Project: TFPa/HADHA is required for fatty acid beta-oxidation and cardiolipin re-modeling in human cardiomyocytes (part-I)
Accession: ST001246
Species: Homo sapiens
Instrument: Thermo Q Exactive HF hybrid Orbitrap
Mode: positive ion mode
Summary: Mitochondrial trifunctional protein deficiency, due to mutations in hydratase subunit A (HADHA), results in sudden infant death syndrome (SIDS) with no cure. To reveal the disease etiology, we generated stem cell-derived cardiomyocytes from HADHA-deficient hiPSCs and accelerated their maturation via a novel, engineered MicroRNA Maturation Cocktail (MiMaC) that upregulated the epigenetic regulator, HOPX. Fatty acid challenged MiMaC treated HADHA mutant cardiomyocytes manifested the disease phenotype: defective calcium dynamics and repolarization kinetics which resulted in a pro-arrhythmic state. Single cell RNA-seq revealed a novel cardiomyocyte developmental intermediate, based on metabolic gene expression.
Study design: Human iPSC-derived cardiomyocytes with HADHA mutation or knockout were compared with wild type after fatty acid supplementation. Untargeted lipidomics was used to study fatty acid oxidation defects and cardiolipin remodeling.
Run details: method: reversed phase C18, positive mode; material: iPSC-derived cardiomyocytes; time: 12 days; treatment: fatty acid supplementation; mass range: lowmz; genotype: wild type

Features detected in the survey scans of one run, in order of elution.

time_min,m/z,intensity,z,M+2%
1.88,214.1087,1.9e5,-,-
1.88,353.3525,1.8e5,-,-
1.89,340.2955,2.9e5,-,-
1.90,421.4150,5.7e5,1,-
1.91,524.3711,3.8e5,1,-
1.93,401.2661,2.1e6,1,4
1.93,529.3570,3.4e5,1,-
1.94,426.3575,3.1e5,1,-
1.94,156.1131,7.4e5,-,-
1.94,214.1053,2.4e5,-,-
1.94,463.1303,2.3e5,1,30
1.95,480.1570,1.8e5,1,-
1.97,403.3527,4.8e5,1,-
1.97,228.1958,5.3e5,1,-
1.97,226.1801,2.4e5,-,-
1.97,559.5198,2.3e5,1,-
2.00,141.0004,2.2e6,-,-
2.00,377.2661,3.3e5,1,-
2.00,214.0738,2.4e5,-,-
2.02,401.2661,3.6e5,1,-
2.05,300.2896,4.6e5,1,-
2.05,360.3623,4.2e5,1,-
2.05,198.1488,1.8e5,-,-
2.06,200.1644,3.5e5,-,-
2.07,546.3530,6.8e5,1,-
2.09,282.2789,2.2e5,-,-
2.11,358.3680,2.5e5,1,-
2.11,377.2661,2.4e5,1,-
2.11,228.1959,5.5e5,1,-
2.11,403.3528,5.2e5,1,-
2.11,244.1908,2.2e5,-,-
2.14,482.3242,8.4e5,1,-
2.14,504.3059,2.2e5,1,-
2.14,228.1048,2.0e5,-,-
2.14,156.1131,7.9e5,-,-
2.14,378.3237,1.9e5,2,-
2.20,214.1017,5.3e5,-,-
2.20,314.3416,3.5e5,1,-
2.21,200.0737,4.0e5,-,-
2.21,135.0837,2.1e5,1,-
2.21,403.3529,9.9e5,1,-
2.21,200.1644,8.3e5,1,-
2.21,380.2783,5.6e5,1,-
2.21,216.1593,3.6e5,-,-
2.21,526.4314,2.7e5,1,-
2.21,222.1462,1.9e5,-,-
2.21,198.1489,1.8e5,-,-
2.23,482.4050,5.1e5,1,-
2.24,438.3787,9.8e5,1,9
2.24,394.3526,9.6e5,1,-
2.25,278.2454,2.3e6,1,-
2.25,410.2623,1.2e6,1,-
2.25,387.2793,9.2e5,1,-
2.25,297.2898,7.7e5,1,-
2.25,533.5014,2.5e5,1,-
2.25,435.3943,2.2e5,1,-
2.26,350.3264,6.2e5,1,-
2.26,301.3211,4.3e5,-,-
2.26,333.2998,2.1e5,-,-
2.26,289.2736,1.9e5,-,-
2.27,316.2958,3.0e5,-,-
2.27,312.3626,2.3e5,-,-
2.30,187.0575,3.4e5,-,-
2.31,214.1017,5.7e5,-,-
2.31,135.0837,2.2e5,-,-
2.32,454.3889,1.6e6,1,6
2.32,424.2632,1.1e6,1,6
2.32,214.0800,6.4e5,-,-
2.32,159.0302,4.0e5,-,-
2.32,214.0739,2.7e5,-,-
2.33,124.0870,4.3e5,-,-
2.33,452.2945,3.7e5,1,-
2.34,508.3757,2.0e5,1,-
2.36,286.2290,1.4e6,1,-
2.36,269.2263,8.7e5,1,-
2.37,430.3891,2.3e5,-,-
2.37,211.1935,1.8e5,-,-
2.38,156.1131,7.9e5,-,-
2.38,302.1443,7.0e5,-,-
2.38,366.2638,6.2e5,1,-
2.39,146.0634,1.8e5,-,-
2.40,214.1051,2.5e5,-,-
2.40,353.2660,2.2e5,-,-
2.41,278.8933,2.1e5,-,-
2.42,510.3916,2.0e5,-,-
2.43,434.2186,3.2e5,-,-
2.43,510.2929,1.9e5,-,-
2.44,466.3291,1.4e6,1,-
2.44,214.1016,7.5e5,-,-
2.44,495.3612,5.7e5,-,-
2.44,276.5705,3.7e5,-,-
2.45,283.5839,4.7e5,-,-
2.45,488.3106,3.8e5,-,-
2.45,283.2963,3.1e5,-,-
2.45,585.5328,2.2e6,1,6
2.45,140.8849,2.1e6,-,-
2.45,299.3054,1.7e6,1,-
2.45,247.2419,1.7e6,1,-
2.45,140.8884,1.2e6,-,-
2.45,236.1676,9.9e5,-,-
2.45,141.1356,8.0e5,-,-
2.45,226.2164,6.6e5,-,-
2.45,280.9755,5.1e5,-,-
2.45,141.1391,4.9e5,-,-
2.45,647.5020,4.4e5,-,-
2.45,170.1539,4.2e5,-,-
2.45,184.1696,3.8e5,-,-
2.45,212.2008,3.7e5,-,-
2.45,728.6178,3.6e5,-,-
2.45,320.2346,3.2e5,-,-
2.45,240.2317,2.9e5,-,-
2.46,408.2929,1.0e6,-,-
2.46,276.5759,6.8e5,-,-
2.46,326.3164,6.4e5,1,-
2.46,288.1604,6.0e5,-,-
2.46,288.2868,5.2e5,-,-
2.46,283.5911,4.8e5,-,-
2.48,131.1623,8.5e5,-,-
2.48,328.3404,6.7e5,-,-
2.48,129.1022,5.7e5,-,-
2.48,366.2316,5.6e5,-,-
2.48,424.1900,2.1e5,-,-
2.48,350.2542,3.0e5,-,-
2.48,414.1611,2.3e5,-,-
2.50,342.3114,2.6e5,-,-
2.51,270.2791,2.3e5,-,-
2.52,135.0837,2.3e5,-,-
2.52,538.3864,1.8e5,-,-
2.52,228.1960,1.8e5,-,-
2.53,141.0003,2.3e6,-,-
2.53,214.1086,1.9e5,-,-
2.54,353.2661,3.3e5,1,-
2.55,423.4306,1.2e6,1,4
2.58,429.2973,4.2e5,1,-
2.58,131.1623,8.9e5,-,-
2.59,379.2817,4.2e5,-,-
2.63,146.0634,1.8e5,-,-
2.64,141.0004,2.1e6,-,-
2.64,356.3522,1.8e5,1,-
2.65,259.1472,2.5e5,-,-
2.65,414.3213,1.9e5,1,-
2.66,419.2766,3.8e5,1,-
2.69,156.1131,7.8e5,1,-
2.70,347.2481,3.1e5,1,-
2.70,174.1277,2.7e5,1,-
2.71,296.2947,8.8e5,1,-
2.72,379.2819,7.5e5,-,-
2.72,198.1766,2.0e5,-,-
2.72,270.2792,4.8e5,1,-
2.72,308.2948,3.7e5,1,-
2.73,520.3684,4.6e5,1,-
2.74,256.2271,5.0e5,1,-
2.74,254.2113,2.0e5,-,-
2.75,164.9299,2.0e5,-,-
2.76,139.1230,1.9e5,-,-
2.78,208.1696,2.2e6,1,-
2.78,424.2822,1.2e6,1,-
2.78,793.6275,6.4e5,1,-
2.78,445.3742,5.4e5,1,-
2.78,273.2536,3.0e5,-,-
2.78,170.1539,2.5e5,-,-
2.78,198.1767,2.2e5,-,-
2.78,686.4598,2.2e5,1,-
2.78,130.1616,1.8e5,-,-
2.78,236.1618,1.8e5,-,-
2.79,211.1693,2.0e6,1,-
2.79,193.1587,1.8e6,1,-
2.79,209.1536,1.8e6,1,-
2.79,175.1481,1.1e6,1,-
2.79,459.4155,1.1e6,1,-
2.79,191.1429,8.9e5,1,-
2.79,173.1324,7.8e5,1,-
2.79,771.6453,6.9e5,1,-
2.79,286.2376,6.3e5,1,-
2.79,368.3157,5.7e5,1,-
2.79,445.3995,4.9e5,1,-
2.79,209.1775,4.6e5,-,-
2.79,266.1724,4.4e5,-,-
2.79,210.1852,4.4e5,-,-
2.79,271.2270,4.1e5,1,-
2.79,163.1480,3.8e5,-,-
2.79,444.3793,3.8e5,-,-
2.79,221.1749,3.4e5,-,-
2.79,413.3236,3.1e5,1,-
2.79,362.3026,2.7e5,1,-
2.79,417.3684,2.7e5,-,-
2.79,135.0837,2.7e5,-,-
2.79,229.1801,2.4e5,-,-
2.79,466.2669,2.2e5,-,-
2.79,181.1586,2.1e5,-,-
2.79,214.1797,1.8e5,-,-
2.79,406.2929,1.8e5,-,-
2.79,192.1508,2.0e5,-,-
2.81,141.0004,2.2e6,1,-
2.81,214.1053,2.9e5,-,-
2.81,554.1758,1.1e6,1,33
2.81,371.1010,3.8e5,1,-
2.81,214.0737,3.3e5,-,-
2.84,135.0837,3.1e5,-,-
2.84,367.2817,2.2e6,1,4
2.84,381.2975,2.2e5,-,-
2.84,226.9512,2.1e5,-,-
2.84,323.1966,1.8e5,-,-
2.87,387.2792,2.5e5,-,-
2.88,256.2271,7.6e5,1,-
2.88,211.1935,3.0e5,-,-
2.88,272.2220,2.7e5,-,-
2.88,254.2113,2.2e5,-,-
2.89,296.2947,2.6e5,1,-
2.90,430.3891,2.5e5,-,-
2.90,225.2092,1.9e5,-,-
2.90,164.9205,1.9e5,-,-
2.91,135.0838,3.1e5,-,-
2.92,518.3689,1.3e6,1,6
2.92,523.3244,5.0e5,1,-
2.92,546.4005,3.7e5,1,-
2.92,588.4470,2.4e5,1,-
2.93,686.4606,2.9e5,-,-
2.93,236.1620,2.5e5,-,-
2.94,227.2118,1.8e6,1,-
2.94,193.1588,1.6e6,1,-
2.94,211.1694,1.5e6,1,-
2.94,208.1697,1.2e6,1,-
2.94,459.4156,1.1e6,1,-
2.94,771.6457,1.1e6,1,-
2.94,209.1537,1.0e6,1,-
2.94,175.1482,9.4e5,1,-
2.94,793.6282,8.6e5,1,-
2.94,424.2823,7.5e5,1,-
2.94,445.3738,6.9e5,1,-
2.94,191.1430,6.0e5,-,-
2.94,362.3033,5.4e5,1,-
2.94,445.3993,5.1e5,1,-
2.94,163.1480,4.9e5,-,-
2.94,173.1325,4.8e5,-,-
2.94,286.2377,4.2e5,-,-
2.94,245.1746,3.6e5,-,-
2.94,271.2271,3.4e5,-,-
2.94,368.3154,3.3e5,-,-
2.94,417.3683,2.9e5,-,-
2.94,340.3211,2.9e5,-,-
2.94,210.1853,2.5e5,-,-
2.94,287.2218,2.2e5,-,-
2.94,334.3088,1.8e5,-,-
2.94,266.1726,1.0e6,1,-
2.94,221.1750,9.2e5,-,-
2.94,444.3795,6.9e5,-,-
2.94,181.1587,6.4e5,1,-
2.94,328.3210,4.5e5,-,-
2.94,310.3105,3.3e5,-,-
2.94,220.1671,3.2e5,-,-
2.94,209.1775,2.7e5,-,-
2.94,294.1677,2.3e5,-,-
2.94,227.1641,2.3e5,-,-
2.94,222.1832,2.1e5,-,-
2.95,141.0004,2.3e6,-,-
2.95,156.1131,1.0e6,1,-
2.95,233.1121,3.4e5,-,-
2.95,497.2392,2.8e5,-,-
2.96,425.2406,1.8e5,-,-
2.96,362.3264,2.4e6,1,-
2.96,711.5748,1.4e6,1,11
2.96,327.2893,6.6e5,1,-
2.96,383.2557,3.7e5,1,-
2.96,435.2694,3.6e5,-,-
2.96,429.2521,3.1e5,-,-
2.96,371.2402,3.0e5,-,-
2.96,198.1767,2.3e5,-,-
2.96,390.3577,2.1e5,-,-
2.96,351.3081,1.9e5,-,-
2.97,483.1993,2.0e5,-,-
3.00,456.4046,8.6e5,1,-
3.01,337.2713,3.3e5,-,-
3.01,216.9227,2.8e5,-,-
3.01,130.1614,2.1e5,-,-
3.02,464.3161,2.9e5,-,-
3.02,317.1148,2.6e5,1,-
3.03,225.2093,2.1e5,-,-
3.03,533.2798,1.7e6,1,-
3.03,645.4655,2.4e5,2,-
3.03,340.3938,2.3e5,-,-
3.03,323.1966,2.1e5,-,-
3.04,339.2869,1.8e6,1,-
3.04,395.2768,4.1e5,1,-
3.04,466.4103,2.0e5,1,-
3.05,623.4527,3.0e5,2,-
3.05,211.1935,2.3e5,-,-
3.06,414.2696,4.4e5,-,-
3.06,601.4392,3.5e5,2,-
3.06,579.4259,3.4e5,2,-
3.06,422.3839,3.3e5,-,-
3.06,482.4204,3.0e5,-,-
3.06,164.9205,2.2e5,-,-
3.06,226.9512,1.8e5,-,-
3.07,214.1015,7.3e5,-,-
3.07,214.1053,3.7e5,-,-
3.07,164.9300,2.1e5,-,-
3.08,329.3526,3.6e5,-,-
3.08,344.3270,3.2e5,-,-
3.08,557.4132,2.4e5,-,-
3.08,612.4046,1.9e5,-,-
3.09,589.5642,7.5e5,-,-
3.09,325.3211,7.1e5,-,-
3.09,344.3520,3.0e5,-,-
3.09,497.3772,2.8e5,-,-
3.09,141.8928,2.8e5,-,-
3.09,535.4006,2.5e5,2,-
3.09,290.3028,2.3e5,-,-
3.10,214.0738,3.6e5,-,-
3.10,405.3184,4.5e5,1,-
3.10,537.2096,2.6e5,-,-
3.10,140.0681,2.0e5,-,-
3.11,387.2792,5.9e5,-,-
3.11,560.3999,4.2e5,-,-
3.11,483.2627,3.1e5,-,-
3.11,513.3862,1.9e5,-,-
3.12,158.1539,2.0e5,-,-
3.13,489.2798,1.5e6,1,-
3.13,236.1675,1.2e6,-,-
3.13,503.4570,1.1e6,1,-
3.13,129.1022,6.1e5,-,-
3.13,265.2524,3.7e5,-,-
3.13,506.2702,3.0e5,-,-
3.13,258.0975,2.7e5,-,-
3.13,541.2455,2.3e5,-,-
3.13,242.1205,2.3e5,-,-
3.13,551.2497,2.2e5,-,-
3.13,190.0498,2.1e5,-,-
3.13,935.5114,1.9e5,1,46
3.13,443.3477,1.3e6,1,-
3.13,486.4148,6.8e5,1,-
3.13,206.0893,6.3e5,-,-
3.14,156.1131,1.2e6,-,-
3.14,500.4305,5.7e5,1,-
3.14,595.1678,2.6e5,-,-
3.14,472.3996,2.5e5,-,-
3.15,170.0964,2.8e5,-,-
3.15,597.1653,2.5e5,-,-
3.15,279.1770,1.8e5,-,-
3.15,214.1018,7.2e5,-,-
3.17,332.2923,6.4e5,1,-
3.17,355.3683,2.8e5,-,-
3.17,146.0634,1.9e5,-,-
3.18,187.0575,3.6e5,-,-
3.19,380.2794,1.1e6,-,-
3.19,352.2481,4.3e5,-,-
3.19,135.0838,3.7e5,-,-
3.20,279.1410,1.8e5,-,-
3.21,135.0837,4.1e5,-,-
3.21,323.1965,2.3e5,-,-
3.22,362.3417,2.8e5,-,-
3.22,269.2262,8.4e5,1,-
3.22,576.4177,3.2e5,-,-
3.23,489.3126,4.4e5,1,-
3.23,298.3103,3.8e5,-,-
3.23,511.2944,1.9e5,-,-
3.23,534.3708,1.9e5,-,-
3.24,382.3008,2.7e5,-,-
3.24,381.2830,2.3e5,1,-
3.24,256.8205,1.8e5,-,-
3.25,188.0547,3.8e5,-,-
3.25,479.3924,8.8e5,-,-
3.25,420.2896,6.4e5,-,-
3.25,187.0615,5.9e5,-,-
3.25,211.1935,3.7e5,-,-
3.25,450.3578,2.0e5,-,-
3.26,200.0737,4.1e5,-,-
3.28,256.2271,1.2e6,1,-
3.28,492.4045,1.0e6,1,8
3.28,336.3259,8.7e5,1,-
3.28,325.2203,5.8e5,-,-
3.28,517.4728,5.1e5,1,-
3.28,568.3788,4.6e5,1,-
3.28,317.1148,4.5e5,-,-
3.28,515.4571,4.0e5,-,-
3.28,254.2114,3.8e5,-,-
3.28,464.3731,3.5e5,1,-
3.28,429.2402,3.0e5,-,-
3.28,459.4151,2.8e5,-,-
3.28,338.2326,2.1e5,-,-
3.28,298.2742,2.1e5,-,-
3.28,501.4628,2.1e5,-,-
3.28,342.1676,2.0e5,-,-
3.29,435.3217,4.7e5,1,-
3.29,216.9227,3.3e5,-,-
3.29,691.4184,3.3e5,1,-
3.29,489.4415,2.8e5,1,-
3.29,164.9205,2.1e5,1,-
3.29,579.2929,2.1e5,1,-
3.29,265.1435,2.1e5,-,-
3.29,353.2663,1.9e5,-,-
3.29,225.2092,3.3e5,-,-
3.30,628.1948,2.1e6,1,37
3.30,226.9512,2.7e5,-,-
3.30,164.9300,1.9e5,-,-
3.30,279.1451,1.8e5,-,-
3.31,131.1627,1.6e6,-,-
3.31,209.0808,6.1e5,-,-
3.32,130.1619,2.0e5,-,-
3.32,908.8537,4.2e5,-,-
